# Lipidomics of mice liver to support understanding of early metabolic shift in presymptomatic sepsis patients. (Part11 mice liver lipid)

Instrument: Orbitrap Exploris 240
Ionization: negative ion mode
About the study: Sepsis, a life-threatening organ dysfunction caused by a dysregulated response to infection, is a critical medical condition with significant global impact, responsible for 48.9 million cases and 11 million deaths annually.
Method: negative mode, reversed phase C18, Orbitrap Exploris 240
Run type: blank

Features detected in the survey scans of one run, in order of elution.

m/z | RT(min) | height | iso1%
227.796 | 2.84 | 2.5e4 | -
322.845 | 2.85 | 2.5e4 | -
718.781 | 2.85 | 2.5e4 | -
208.936 | 2.85 | 2.4e4 | -
312.913 | 2.88 | 2.5e4 | -
220.986 | 2.89 | 2.5e4 | -
326.755 | 2.90 | 3.1e4 | -
738.014 | 2.91 | 4.3e4 | -
341.913 | 2.91 | 3.2e4 | -
391.031 | 2.91 | 2.7e4 | -
655.159 | 2.91 | 2.5e4 | -
297.003 | 2.91 | 2.4e4 | -
250.847 | 2.92 | 3.0e4 | -
256.946 | 2.92 | 2.5e4 | -
784.766 | 2.93 | 2.6e4 | -
656.808 | 2.94 | 2.5e4 | -
519.849 | 2.96 | 3.1e4 | -
476.851 | 2.96 | 2.8e4 | -
692.777 | 2.96 | 2.6e4 | -
433.871 | 2.98 | 2.8e4 | -
500.845 | 2.99 | 2.8e4 | -
330.877 | 3.00 | 2.8e4 | -
384.161 | 3.02 | 4.8e4 | -
355.158 | 3.02 | 3.5e4 | -
374.132 | 3.03 | 2.6e4 | -
582.819 | 3.09 | 3.0e4 | -
852.752 | 3.09 | 2.7e4 | -
702.809 | 3.09 | 2.6e4 | -
305.216 | 3.10 | 2.9e4 | -
578.791 | 3.11 | 3.1e4 | -
764.781 | 3.12 | 2.6e4 | -
525.866 | 3.12 | 2.6e4 | -
260.983 | 3.13 | 3.0e4 | -
246.852 | 3.13 | 2.9e4 | -
433.871 | 3.13 | 2.9e4 | -
326.755 | 3.13 | 2.7e4 | -
299.919 | 3.13 | 2.5e4 | -
541.839 | 3.13 | 2.5e4 | -
484.163 | 3.14 | 4.4e4 | -
493.111 | 3.14 | 2.7e4 | -
